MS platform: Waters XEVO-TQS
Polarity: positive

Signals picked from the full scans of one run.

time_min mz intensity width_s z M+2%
1.81 149.848 4.4e6 16 - -
1.87 154.840 8.1e6 35 - -
1.87 247.008 7.4e6 57 - -
1.87 154.776 7.1e6 41 - -
1.87 415.021 7.1e6 63 - -
1.87 294.692 6.0e6 28 - -
1.87 247.200 5.8e6 32 - -
1.87 190.747 5.4e6 32 - -
1.87 294.756 5.3e6 28 - -
1.87 280.098 4.6e6 22 - -
1.92 349.864 8.4e6 54 - -
1.92 312.677 8.0e6 28 - -
1.92 231.070 7.4e6 54 - -
1.92 217.117 7.1e6 44 - -
1.92 278.754 6.7e6 54 - -
1.92 278.114 6.0e6 22 - -
1.92 364.265 5.8e6 25 - -
1.92 319.078 5.7e6 16 - -
1.92 119.894 5.6e6 35 - -
1.92 328.806 5.5e6 54 - -
1.97 122.326 8.1e6 47 - -
1.97 260.705 8.0e6 41 - -
1.97 230.750 7.6e6 57 - -
1.97 290.083 6.9e6 41 - -
1.97 231.199 6.7e6 57 - -
1.97 136.855 6.6e6 44 - -
1.97 184.859 6.6e6 41 - -
1.97 350.248 6.6e6 35 - -
1.97 434.927 6.6e6 60 - -
1.97 415.213 6.6e6 32 - -
1.97 145.048 6.4e6 63 - -
1.97 191.131 6.2e6 51 - -
1.97 137.175 6.1e6 32 - -
1.97 154.584 5.4e6 25 - -
1.97 272.930 5.1e6 38 - -
2.02 375.082 8.0e6 35 - -
2.02 330.534 7.7e6 44 - -
2.02 242.847 7.4e6 35 - -
2.02 374.698 7.3e6 54 - -
2.02 338.023 7.3e6 54 - -
2.02 302.756 7.1e6 38 - -
2.02 364.137 7.1e6 70 - -
2.02 434.799 7.0e6 35 - -
2.02 246.880 6.8e6 76 - -
2.02 277.986 6.8e6 44 - -
2.02 363.689 6.6e6 32 - -
2.02 435.055 6.4e6 60 - -
2.02 278.690 6.0e6 41 - -
2.02 151.896 6.0e6 19 - -
2.02 217.053 5.9e6 41 - -
2.02 216.797 5.6e6 41 - -
2.02 274.466 5.5e6 25 - -
2.02 276.770 5.2e6 32 - -
2.02 408.173 4.9e6 25 - -
2.08 275.298 8.4e6 51 - -
2.08 155.096 8.4e6 35 - -
2.08 286.947 8.2e6 47 - -
2.08 261.153 8.2e6 51 - -
2.08 336.615 8.1e6 57 - -
2.08 261.217 8.0e6 47 - -
2.08 226.334 8.0e6 38 - -
2.08 242.975 8.0e6 41 - -
2.08 286.755 7.9e6 57 - -
2.08 374.634 7.8e6 28 - -
2.08 243.103 7.5e6 32 - -
2.08 346.984 7.4e6 66 - -
2.08 347.048 7.4e6 19 - -
2.08 184.987 7.3e6 51 - -
2.08 363.753 7.3e6 70 - -
2.08 346.792 7.2e6 32 - -
2.08 301.860 7.0e6 41 - -
2.08 242.911 7.0e6 32 - -
2.08 402.220 6.9e6 32 - -
2.08 290.019 6.8e6 35 - -
2.08 434.991 6.7e6 54 - -
2.08 247.136 6.7e6 66 - -
2.08 374.570 6.6e6 28 - -
2.08 329.638 6.5e6 28 - -
2.08 328.934 6.4e6 47 - -
2.08 216.733 6.4e6 47 - -
2.08 185.051 6.4e6 41 - -
2.08 154.648 6.2e6 41 - -
2.08 276.962 6.1e6 35 - -
2.08 350.888 6.1e6 22 - -
2.08 126.998 6.1e6 38 - -
2.08 314.021 6.0e6 38 - -
2.08 144.984 5.9e6 35 - -
2.08 119.830 5.6e6 41 - -
2.08 414.701 5.6e6 44 - -
2.08 338.151 5.5e6 57 - -
2.08 386.795 5.2e6 22 - -
2.13 336.679 8.4e6 57 - -
2.13 246.944 8.4e6 57 - -
2.13 230.942 8.4e6 70 - -
2.13 346.920 8.4e6 38 - -
2.13 336.551 8.3e6 47 - -
2.13 225.566 8.2e6 38 - -
2.13 363.817 8.2e6 41 - -
2.13 280.802 8.1e6 32 - -
2.13 385.579 8.0e6 38 - -
